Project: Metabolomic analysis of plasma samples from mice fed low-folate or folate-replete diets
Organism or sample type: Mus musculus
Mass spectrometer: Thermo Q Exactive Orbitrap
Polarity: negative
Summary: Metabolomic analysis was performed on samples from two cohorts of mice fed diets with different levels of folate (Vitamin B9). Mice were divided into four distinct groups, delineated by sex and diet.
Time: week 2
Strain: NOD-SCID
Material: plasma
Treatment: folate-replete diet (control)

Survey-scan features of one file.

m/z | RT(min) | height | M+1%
83.025 | 9.02 | 4.4e4 | -
175.062 | 9.02 | 4.2e4 | -
439.149 | 9.04 | 4.2e5 | 20
217.039 | 9.04 | 2.3e5 | -
215.056 | 9.04 | 1.1e5 | -
212.066 | 9.04 | 1.1e5 | -
533.153 | 9.04 | 8.9e4 | -
807.200 | 9.04 | 7.7e4 | -
427.061 | 9.04 | 6.0e4 | -
397.117 | 9.04 | 5.4e4 | -
323.099 | 9.04 | 4.8e4 | -
241.218 | 9.04 | 4.6e4 | -
145.015 | 9.04 | 4.0e4 | -
183.103 | 9.04 | 4.0e4 | -
92.048 | 9.06 | 3.0e5 | -
89.044 | 9.06 | 1.9e5 | -
310.115 | 9.06 | 1.6e5 | -
224.066 | 9.06 | 1.0e5 | -
221.033 | 9.06 | 9.1e4 | -
269.015 | 9.06 | 7.0e4 | -
987.024 | 9.06 | 6.2e4 | -
520.158 | 9.06 | 5.6e4 | -
250.145 | 9.06 | 4.6e4 | -
144.111 | 9.06 | 4.2e4 | -
331.114 | 9.06 | 3.8e4 | -
162.049 | 9.08 | 1.6e5 | -
217.021 | 9.08 | 1.4e5 | -
182.965 | 9.08 | 8.2e4 | -
268.104 | 9.08 | 7.2e4 | -
146.025 | 9.08 | 6.1e4 | -
633.178 | 9.08 | 5.8e4 | -
239.060 | 9.08 | 5.4e4 | -
132.871 | 9.08 | 5.4e4 | -
393.102 | 9.08 | 4.9e4 | -
300.040 | 9.08 | 4.9e4 | -
294.013 | 9.10 | 1.6e5 | -
185.056 | 9.10 | 1.0e5 | -
216.810 | 9.10 | 8.8e4 | -
462.098 | 9.10 | 5.7e4 | -
110.025 | 9.10 | 5.4e4 | -
557.162 | 9.10 | 4.4e4 | -
218.811 | 9.12 | 1.3e5 | -
257.820 | 9.12 | 1.1e5 | -
255.822 | 9.12 | 1.0e5 | -
278.982 | 9.12 | 7.1e4 | -
215.812 | 9.12 | 6.9e4 | -
381.102 | 9.12 | 6.4e4 | -
192.052 | 9.12 | 6.0e4 | -
201.038 | 9.12 | 5.3e4 | -
112.041 | 9.12 | 4.7e4 | -
209.935 | 9.12 | 4.6e4 | -
136.992 | 9.12 | 4.3e4 | -
120.997 | 9.12 | 4.2e4 | -
167.108 | 9.12 | 4.0e4 | -
176.044 | 9.14 | 2.3e5 | -
141.017 | 9.14 | 2.0e5 | -
97.030 | 9.14 | 1.2e5 | -
72.993 | 9.14 | 1.1e5 | -
125.018 | 9.14 | 1.1e5 | -
116.973 | 9.14 | 5.9e4 | -
214.811 | 9.14 | 5.3e4 | -
174.829 | 9.16 | 4.7e5 | -
149.046 | 9.16 | 2.1e5 | -
125.025 | 9.16 | 2.0e5 | -
83.014 | 9.16 | 1.9e5 | -
153.017 | 9.16 | 1.9e5 | -
401.076 | 9.16 | 1.2e5 | -
569.152 | 9.16 | 1.0e5 | -
269.088 | 9.16 | 1.0e5 | -
261.060 | 9.16 | 9.1e4 | -
303.140 | 9.16 | 9.0e4 | -
465.305 | 9.16 | 7.4e4 | -
276.997 | 9.16 | 7.2e4 | -
216.946 | 9.16 | 6.3e4 | -
169.834 | 9.16 | 6.2e4 | -
341.896 | 9.16 | 6.0e4 | -
141.005 | 9.16 | 5.9e4 | -
235.041 | 9.16 | 5.8e4 | -
257.034 | 9.16 | 5.6e4 | -
219.809 | 9.16 | 4.9e4 | -
329.067 | 9.16 | 4.6e4 | -
277.033 | 9.16 | 4.0e4 | -
155.072 | 9.16 | 3.8e4 | -
444.087 | 9.18 | 2.7e5 | -
75.009 | 9.18 | 2.1e5 | -
176.826 | 9.18 | 1.9e5 | -
463.094 | 9.18 | 1.9e5 | -
73.030 | 9.18 | 1.8e5 | -
139.985 | 9.18 | 1.7e5 | -
90.028 | 9.18 | 1.4e5 | -
220.808 | 9.18 | 1.3e5 | -
148.991 | 9.18 | 1.2e5 | -
307.085 | 9.18 | 1.2e5 | -
221.013 | 9.18 | 9.9e4 | -
314.100 | 9.18 | 9.9e4 | -
284.032 | 9.18 | 9.0e4 | -
303.922 | 9.18 | 8.3e4 | -
447.088 | 9.18 | 6.8e4 | -
127.040 | 9.18 | 6.7e4 | -
247.130 | 9.18 | 6.3e4 | -
